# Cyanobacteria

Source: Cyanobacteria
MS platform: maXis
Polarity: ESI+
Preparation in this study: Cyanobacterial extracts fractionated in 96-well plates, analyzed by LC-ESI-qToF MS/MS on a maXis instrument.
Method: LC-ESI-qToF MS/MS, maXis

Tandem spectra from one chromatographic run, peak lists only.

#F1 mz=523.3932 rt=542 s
**Strong [>33%]** 102.0637 133.0868 150.1008 183.0641 249.1275 252.9073 264.1202 270.3230 293.0067 325.2015 347.2506 383.7200 484.3422 488.3222 507.4880 520.8530 520.9983 521.3138

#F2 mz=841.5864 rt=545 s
**Medium [8-33%]** 155.0876 243.0837 327.1629 367.1837 439.1984 500.3365 561.3744 645.3908 679.4456 696.4287 735.4290 839.4949
**Strong [>33%]** 497.3133 681.4167 682.4203 683.4250 695.4301 807.5176

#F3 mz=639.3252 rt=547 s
**Medium [8-33%]** 183.0394 290.7929 421.2419 422.2402 453.2249 519.3724 535.2687 563.2659 636.3985 637.4085
**Strong [>33%]** 493.2626 503.2539 507.2702 508.2864 551.2536 552.2689 579.2562 580.2650

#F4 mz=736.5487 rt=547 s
**Strong [>33%]** 158.9616 172.0744 186.0208 226.9508 262.8567 263.1180 269.0741 313.2700 323.1443 338.7484 343.0983 461.3885 462.1753 475.2580 475.2971 625.3640 643.4814 734.4576

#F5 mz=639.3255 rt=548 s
**Medium [8-33%]** 407.2219 422.2454 451.2108 452.2154 466.2329 467.2317 536.2712 561.2453 579.2592
**Strong [>33%]** 465.2240 503.2396 507.2733 508.2872 523.2396 535.2729 551.2606 552.2742 637.3084

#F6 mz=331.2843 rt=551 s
**Strong [>33%]** 203.0543 210.9525 221.0676 221.1238 247.1208 250.9268 258.0046 258.1932 262.9178 263.9804 267.8937 280.1693 290.2467 292.8185 306.0290 313.2839 326.7921 329.2414

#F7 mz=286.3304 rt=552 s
**Medium [8-33%]** 124.9910 130.9990 190.0124 220.9319 225.2171 241.1640 255.0282 268.0925 268.1544 268.2985 271.2260 283.6908
**Strong [>33%]** 256.1798 284.2950 284.3489

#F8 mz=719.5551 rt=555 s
**Strong [>33%]** 161.0572 189.0870 193.0781 217.0858 261.1121 264.0775 321.1697 321.8043 337.1534 387.3238 393.1820 469.3681 487.3695 520.9833 587.4267 673.7869 717.4551 717.4664

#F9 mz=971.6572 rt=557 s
**Medium [8-33%]** 365.1737 458.1635 463.1511 535.1620 660.3724 745.3975 787.4514 788.4448 810.5439 844.5663 953.5724 967.7028
**Strong [>33%]** 226.9516 605.2404 659.3588 731.3895 883.5057 884.4993

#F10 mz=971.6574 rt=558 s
**Medium [8-33%]** 347.0960 363.0916 660.3648 661.3618 709.4498 731.3907 787.4434 841.4987 855.4994 871.5147 885.5142 886.5161 953.5728 954.5789 969.5976
**Strong [>33%]** 659.3532 883.5012 884.5057

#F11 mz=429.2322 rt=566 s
**Medium [8-33%]** 133.0663 158.9622 165.0715 172.1115 174.1169 219.1062 236.0564 247.0841 257.0603 311.2925 330.2773 378.7899 385.2396 401.2335 427.2381 427.3063
**Strong [>33%]** 218.1023 226.9511

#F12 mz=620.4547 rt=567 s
**Strong [>33%]** 107.0545 138.0563 211.1527 231.1237 254.1400 295.2010 313.2744 351.1216 352.2746 387.3077 425.7752 585.3632 601.4460 609.9273 617.4218 618.4307 618.5292 618.6248

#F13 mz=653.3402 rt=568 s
**Strong [>33%]** 422.2497 450.2720 451.2109 465.2307 466.2284 492.2123 503.2416 505.2386 507.2765 535.2698 537.2435 549.2805 550.2888 552.2715 566.2866 567.2963 620.4088 635.2819

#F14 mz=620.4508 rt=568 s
**Medium [8-33%]** 174.9370 193.9305 348.1931
**Strong [>33%]** 276.1579 369.1929 373.2260 423.7860 483.2744 484.8767 545.2650 603.4650 604.6132 604.9640 617.3980 617.9236 618.4292 618.4465 618.9283

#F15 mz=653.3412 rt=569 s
**Medium [8-33%]** 422.2452 448.2622 552.2714 620.4083
**Strong [>33%]** 421.2372 450.2793 451.2105 465.2259 503.2427 521.2898 549.2839 550.2909 566.2892 567.2891 575.2627 576.2649 593.2742 635.2837

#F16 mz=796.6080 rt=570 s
**Medium [8-33%]** 252.8882 291.2075 327.1239 565.4216 640.3915
**Strong [>33%]** 185.0418 201.0351 203.0502 226.9517 330.1491 348.2810 383.3197 418.3304 432.3419 582.3568 594.4068 600.5018 793.5345

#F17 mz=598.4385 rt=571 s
**Strong [>33%]** 158.9658 174.0878 209.0901 238.1456 381.2913 413.3763 418.4772 514.2480 528.9763 540.9558 568.8665 578.9673 588.4088 595.3867 595.7488 596.0549 596.3754 596.4310

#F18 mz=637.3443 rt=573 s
**Weak [<8%]** 423.2551 474.2299 515.2385
**Medium [8-33%]** 226.9485 422.2423 459.2129 473.2285 503.2405 532.2491 549.2803 561.2744 587.2613 588.2660 605.2739 620.2964
**Strong [>33%]** 559.2683 560.2687 619.2910

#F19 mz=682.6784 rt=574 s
**Medium [8-33%]** 151.1460 175.0712 341.2330 365.1969 433.1146 468.4142 484.2984 561.3696 659.7567
**Strong [>33%]** 250.2531 262.2530 263.2542 280.2637 298.2680 316.2827 409.2966 664.6221 679.4678

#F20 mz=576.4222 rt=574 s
**Strong [>33%]** 114.9697 144.0777 158.9677 221.0830 254.1429 286.2409 294.9410 344.6968 366.2776 371.1647 434.2625 446.3034 519.3508 534.3631 565.3935 573.4749 573.8800 574.4079

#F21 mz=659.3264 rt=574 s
**Medium [8-33%]** 135.0822 289.1434 351.2965 381.1246 432.3075 481.1987 490.3161 510.2313 524.1960 524.8294 538.2383 546.7939 596.2399 609.2527 619.2917 628.2536 629.2676
**Strong [>33%]** 599.2569

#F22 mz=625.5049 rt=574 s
**Strong [>33%]** 141.1312 145.0706 159.0831 163.0122 218.1049 220.9262 250.1681 358.3768 379.2467 391.1458 401.9230 458.2278 485.2359 573.2529 607.4477 622.3784 623.2867 623.3902

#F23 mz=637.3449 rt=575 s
**Weak [<8%]** 422.2431 474.2345 486.2249 504.2538 532.2481
**Medium [8-33%]** 459.2201 473.2307 485.2311 503.2421 531.2424 549.2823 561.2772 587.2651 588.2673 620.2925
**Strong [>33%]** 559.2698 560.2727 619.2901

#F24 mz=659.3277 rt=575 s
**Medium [8-33%]** 521.1846 619.2825
**Strong [>33%]** 500.2029 537.2164 583.2594 584.2638 599.2639 600.2661 601.2758 609.2457 615.2795 616.2928 627.2601 628.2618 641.2772 642.2825 657.3609 657.4360

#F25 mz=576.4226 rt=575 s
**Strong [>33%]** 184.8913 226.9529 232.1260 254.1494 313.2779 358.1246 384.8084 409.1679 448.8209 515.3823 531.7859 542.3133 543.8714 565.3606 566.3877 573.3937 573.9014 574.9155

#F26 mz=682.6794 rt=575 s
**Medium [8-33%]** 181.0505 317.2110 335.1552 377.9460 613.1945 628.5924 633.4276 654.4879 667.4434
**Strong [>33%]** 250.2557 262.2519 263.2415 280.2654 298.2777 646.5931 664.6232 665.6216 668.4598

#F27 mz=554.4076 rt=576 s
**Medium [8-33%]** 195.1376 269.1725 544.8876
**Strong [>33%]** 199.0344 227.1206 320.1864 378.3094 417.7409 418.2453 424.7078 471.3239 513.1838 534.0500 543.3884 544.3815 546.5796 551.3727 551.6368

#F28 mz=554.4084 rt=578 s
**Strong [>33%]** 144.0753 199.0036 237.8788 393.2303 420.8867 433.0732 497.4665 503.9850 510.3347 518.3628 539.4717 543.3871 543.9222 545.3989 545.8870 550.2145 550.6302 552.3569

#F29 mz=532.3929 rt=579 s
**Medium [8-33%]** 243.1653 333.1841 373.2341 471.7829 502.0088
**Strong [>33%]** 102.0659 123.0459 226.9518 227.1721 227.9495 289.1912 308.8944 320.6857 395.7404 465.2267 521.3651 530.3752 530.4342

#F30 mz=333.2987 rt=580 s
**Strong [>33%]** 119.0941 193.1197 226.8034 235.1251 263.1270 280.1738 290.2751 301.2007 308.6780 330.2414 331.1888

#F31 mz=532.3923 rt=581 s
**Medium [8-33%]** 135.0431 175.1320 204.0687 207.0900 220.9354 246.8592 289.8006 366.2401 369.2431 420.2238 421.2448 516.7656 521.8737 529.3945 529.8778
**Strong [>33%]** 379.7978 465.2206 530.3888

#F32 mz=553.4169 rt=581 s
**Medium [8-33%]** 133.0113 137.0553 165.0589 185.0837 223.0819 243.0691 302.1995 351.1442 398.7705 471.3983 550.3373 550.9017
**Strong [>33%]** 113.1296 147.0403 526.1942 550.6251 551.3588 551.6241

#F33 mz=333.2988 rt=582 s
**Strong [>33%]** 115.0572 205.1614 235.1279 251.1258 286.2006 318.7499 323.1917 330.7401 331.2222 331.2564

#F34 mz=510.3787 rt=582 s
**Medium [8-33%]** 163.0757 169.0889 177.1123 201.0862 226.0845 248.9423 256.2901 370.2730 397.2297 409.2404 428.3656 432.3283 499.3413 499.8705 507.3566 508.3544 508.8660
**Strong [>33%]** 508.5800

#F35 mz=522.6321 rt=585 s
**Strong [>33%]** 144.9385 222.1223 270.3162 271.3278 299.3687 320.8666 378.8006 385.1980 395.7590 411.3717 453.3303 454.3408 485.3535 488.3254 488.8295 518.2577 520.3208 520.5800

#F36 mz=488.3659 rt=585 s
**Strong [>33%]** 158.9599 183.1095 219.1225 260.1090 262.9310 283.0646 351.2699 351.7026 356.3763 357.1455 357.7437 377.2106 381.4309 405.2562 421.2575 447.3416 472.2526 485.3500

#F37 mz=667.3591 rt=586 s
**Medium [8-33%]** 465.2325 504.2568 519.2775 521.2856 522.2927 536.2581 565.2841 575.2613 595.2846 664.9243
**Strong [>33%]** 466.2395 492.2166 503.2446 549.2823 550.2856 566.2866 567.2965 593.2744

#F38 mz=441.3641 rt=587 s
**Strong [>33%]** 122.1026 146.0835 150.8475 184.0964 209.0180 220.9377 226.9525 256.1162 269.2570 293.0334 306.8932 361.2410 381.2055 398.2369 400.2550 401.2007 438.6765 439.3061

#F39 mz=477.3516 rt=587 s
**Medium [8-33%]** 208.9432 209.1389 383.0726 383.3297 470.9951
**Strong [>33%]** 150.9648 249.7933 316.0445 321.7261 329.1781 350.1110 365.1992 428.3648 438.2349 439.4145 474.8160 475.3279 475.8113

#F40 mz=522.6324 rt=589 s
**Medium [8-33%]** 113.1081 229.1672 252.8785 271.3082 298.3556 458.9389 484.0394 518.8162 519.8672 520.5927
**Strong [>33%]** 270.3151 278.7161 320.8585 386.9184 488.3314 519.3683 520.3722 520.4334

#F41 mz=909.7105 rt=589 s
**Medium [8-33%]** 158.9651 210.1329 211.1407 231.0567 288.9164 345.2212 429.3828 541.2657 546.4160 602.4550 603.3931 634.8730 635.3761 906.7230
**Strong [>33%]** 226.9507 362.9222 567.8889 576.3320

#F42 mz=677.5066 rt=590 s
**Medium [8-33%]** 409.2559 510.3522 574.4122 607.4184
**Strong [>33%]** 211.0567 407.2762 477.3503 478.3609 508.3713 519.3695 520.3643 573.4126 613.4033 631.4226 632.4228 643.4515 644.4518 675.4396

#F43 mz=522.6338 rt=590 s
**Medium [8-33%]** 243.1769 349.2180 383.7388 388.8502 433.1801 488.3242
**Strong [>33%]** 182.8969 270.3134 283.1751 329.3694 373.3521 388.4501 454.1683 475.3667 497.8207 516.1127 519.3638 520.3661

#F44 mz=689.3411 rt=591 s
**Medium [8-33%]** 226.9460 292.1961 514.2418 533.2496 544.2754 549.3690 580.2966 598.2567 599.2537 601.2756 601.3417 603.2956 604.2942 687.4799 687.5250
**Strong [>33%]** 579.2996 587.2576 602.2869

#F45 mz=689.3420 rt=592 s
**Medium [8-33%]** 222.1458 377.2025 514.2304 519.3552 520.3807 543.2780 556.2403 587.2621 597.2335 603.2849 642.9311 659.3769
**Strong [>33%]** 579.3020 598.2568 599.2609 601.2762 602.2852 629.2700

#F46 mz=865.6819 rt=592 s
**Strong [>33%]** 100.9588 127.9334 172.1161 177.1304 219.1606 226.9519 227.1232 247.0896 275.2749 362.9202 430.9091 456.1420 456.8222 525.3433 662.2362 709.4548 788.3931 864.0832

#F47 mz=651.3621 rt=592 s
**Medium [8-33%]** 144.1012 226.9573 473.2299 487.2539 503.2451 549.2809 578.2913 579.2976 587.2637 605.2812 649.4627
**Strong [>33%]** 422.2469 550.2878 559.2706 560.2727 561.2892 606.2723 633.3184

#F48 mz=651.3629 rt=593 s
**Medium [8-33%]** 473.2339 476.2241 486.2357 503.2439 531.2309 549.2827 550.2835 551.2971 561.2779 578.2806 588.2720 589.2687 648.3655 648.4261
**Strong [>33%]** 559.2687 560.2750 587.2628 633.3079

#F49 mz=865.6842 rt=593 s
**Strong [>33%]** 171.0629 220.9342 225.0406 226.9580 318.2372 320.8801 336.9374 362.9269 373.2206 423.3420 426.1552 537.4842 559.0079 589.1796 683.4480 708.8041 735.5123 837.4862

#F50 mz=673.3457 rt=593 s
**Medium [8-33%]** 174.1371 263.1257 313.2782 377.2042 407.2698 441.3218 520.3606 533.3772 537.2234 555.2272 583.2579 599.2591 627.2572 629.3052 631.4142 633.3016 671.3880
**Strong [>33%]** 519.3615

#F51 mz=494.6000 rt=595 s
**Strong [>33%]** 92.0417 152.9438 158.9646 188.9684 226.9495 228.0593 241.1525 272.1700 275.0335 275.1952 331.1548 413.2291 428.2689 444.1895 453.2982 490.3535 492.0205 492.2958

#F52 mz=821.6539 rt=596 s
**Strong [>33%]** 117.0866 199.1260 287.1355 315.1065 351.1977 362.9240 369.0570 387.1321 523.5919 530.6776 585.4173 619.5715 651.4080 772.6754 784.4680 795.5471 796.1927 819.4952

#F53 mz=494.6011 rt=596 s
**Strong [>33%]** 135.1161 143.0350 158.9624 171.0002 211.0647 226.9519 242.2845 276.7452 313.2712 334.3013 356.1811 362.9207 415.2090 424.2138 438.8957 461.0238 489.7980 492.5404

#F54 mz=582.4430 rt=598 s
**Strong [>33%]** 161.0938 175.1465 176.1090 197.1597 203.1387 250.1509 261.1101 273.1883 282.8894 290.1984 297.0104 544.3972 550.3607 561.4182 562.4323 565.2909 565.6126 579.9272

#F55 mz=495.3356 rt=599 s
**Medium [8-33%]** 147.0465 169.1784 228.1161 241.1354 269.8146 286.1484 294.9360 331.1653 343.3405 362.9256 386.2438 399.1173 429.2531 470.3716 471.2912 493.3322
**Strong [>33%]** 226.9492 242.2738

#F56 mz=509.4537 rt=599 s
**Medium [8-33%]** 256.3070 346.8780 425.3292 442.3523 482.7992 507.9208
**Strong [>33%]** 207.0999 255.1671 371.1662 388.3976 405.7033 413.2710 414.7688 449.3416 454.2896 468.3541 492.5629 507.3227

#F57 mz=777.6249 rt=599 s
**Medium [8-33%]** 186.1260 231.2009 251.2032 288.9185
**Strong [>33%]** 82.0631 135.0467 226.9589 294.9394 380.3381 386.3142 393.2939 413.2672 452.3746 473.9169 686.5349 695.9410 773.5013 774.8736

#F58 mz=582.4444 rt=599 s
**Strong [>33%]** 161.0559 191.1022 215.1020 226.9543 254.0527 254.1479 303.1458 306.8990 401.3625 402.9227 445.3094 459.2907 493.5434 496.3105 511.4356 524.8128 566.4648 580.7181

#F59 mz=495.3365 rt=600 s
**Strong [>33%]** 158.9643 226.9504 271.3137 294.9463 303.7213 359.1508 363.1975 364.9212 376.2167 394.2232 403.7900 413.2571 414.2649 419.9012 447.8240 447.8956 467.2826 480.0052

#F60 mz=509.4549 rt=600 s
**Medium [8-33%]** 158.9643 166.0896 167.0886 217.0999 248.0876 251.1559 306.9026 405.3024 410.1604 435.2766 449.3415 450.3456 474.3287 487.3175 495.3049 507.3465 507.3957
**Strong [>33%]** 413.2686

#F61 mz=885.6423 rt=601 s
**Weak [<8%]** 200.9582 410.4813 414.2702 452.3676 453.3748 454.3872 461.3657 495.5674 496.5766 498.3008 533.4177 883.5438 885.6372
**Medium [8-33%]** 413.2657 494.5661 496.3005 497.3083
**Strong [>33%]** 495.3001

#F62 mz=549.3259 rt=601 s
**Medium [8-33%]** 405.2147 414.2689
**Strong [>33%]** 413.2657 420.2397 433.2004 434.2522 435.2545 447.2196 448.2248 451.3669 461.2326 520.2499 521.2881 522.2888 546.3776 547.3397 547.3976 547.4314

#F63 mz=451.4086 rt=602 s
**Medium [8-33%]** 135.0515 155.1096 191.0145 218.0980 220.0093 251.1310 279.1273 317.1766 335.8643 382.3475 393.1812 402.1088 413.1887 414.2707 434.2813 449.2932 449.3327
**Strong [>33%]** 413.2663

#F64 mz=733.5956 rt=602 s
**Strong [>33%]** 173.1197 226.9511 229.0882 300.1120 317.2864 321.8594 380.2843 413.2858 451.3672 505.3462 545.7684 587.3887 593.3547 701.5081 701.9758 712.8037 729.5841 731.4885

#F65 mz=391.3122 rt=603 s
**Medium [8-33%]** 117.0674 131.1695 144.9813 149.0878 168.0392 216.7484 278.9511 280.1588 281.2289 285.9334 325.1211 327.2738 338.0752 359.7477 373.9049 389.3123
**Strong [>33%]** 149.0250 167.0332

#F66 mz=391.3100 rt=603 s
**Medium [8-33%]** 109.1145 133.1024 158.9672 161.1346 279.1962 319.2072 350.8182 355.7475 371.8727 377.3376 380.4283
**Strong [>33%]** 77.9205 97.0251 129.0724 149.0245 150.0238 279.1590 389.3403

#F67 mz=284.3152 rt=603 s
**Strong [>33%]** 97.0977 187.0856 207.0260 218.8865 219.2075 247.1738 248.1947 257.1678 265.2167 266.2854 267.2835

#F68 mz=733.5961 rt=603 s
**Strong [>33%]** 98.0569 147.1240 158.9634 184.0745 184.8880 219.0573 236.1747 252.1666 309.2852 362.9177 430.9178 435.4644 489.3588 557.7200 574.4646 594.0633 731.4064 731.4772

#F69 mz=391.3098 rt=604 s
**Medium [8-33%]** 150.0273 158.9647 213.1284 279.1576 283.1646 302.0217 309.0263 318.1984 333.2731 348.2143 389.2540
**Strong [>33%]** 149.0235 167.0365 186.1102 220.0775 226.9612 346.2380

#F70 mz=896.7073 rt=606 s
**Medium [8-33%]** 135.0631 146.9768 447.3070 501.3197 502.3196 584.2526 638.5132 682.4286 682.4374 697.4675 724.4969 742.5118 766.5108 796.5366 877.5933 878.6197 893.5573
**Strong [>33%]** 500.3159

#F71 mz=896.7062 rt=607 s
**Medium [8-33%]** 288.9157 320.2638 502.3171 506.3133 543.6234 556.3175 580.3503 605.7255 655.2738 682.4485 724.4875 743.5046 755.5104 794.5209 795.5519 807.3817
**Strong [>33%]** 500.3181 501.3160

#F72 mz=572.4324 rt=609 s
**Strong [>33%]** 122.1025 135.0054 142.9355 202.1178 214.1532 235.1576 243.1797 248.1307 251.0935 290.2398 345.2724 348.1454 350.2818 400.2478 460.2573 550.8945 570.3451 570.4086

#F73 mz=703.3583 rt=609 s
**Medium [8-33%]** 272.2131 497.1882 598.2484 602.2797 658.2632 701.3864
**Strong [>33%]** 158.9649 226.9494 360.3348 362.9364 430.9152 498.8994 519.3598 566.8859 587.2641 601.2757 700.5002 701.4926

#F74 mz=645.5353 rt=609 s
**Medium [8-33%]** 191.1880 235.2308 301.2096 308.1874 334.2727 341.3753 374.2883 408.7762 474.2215 557.4852 592.6821 609.2717 643.5336 643.9252
**Strong [>33%]** 281.1459 293.1829 333.2770 643.4605
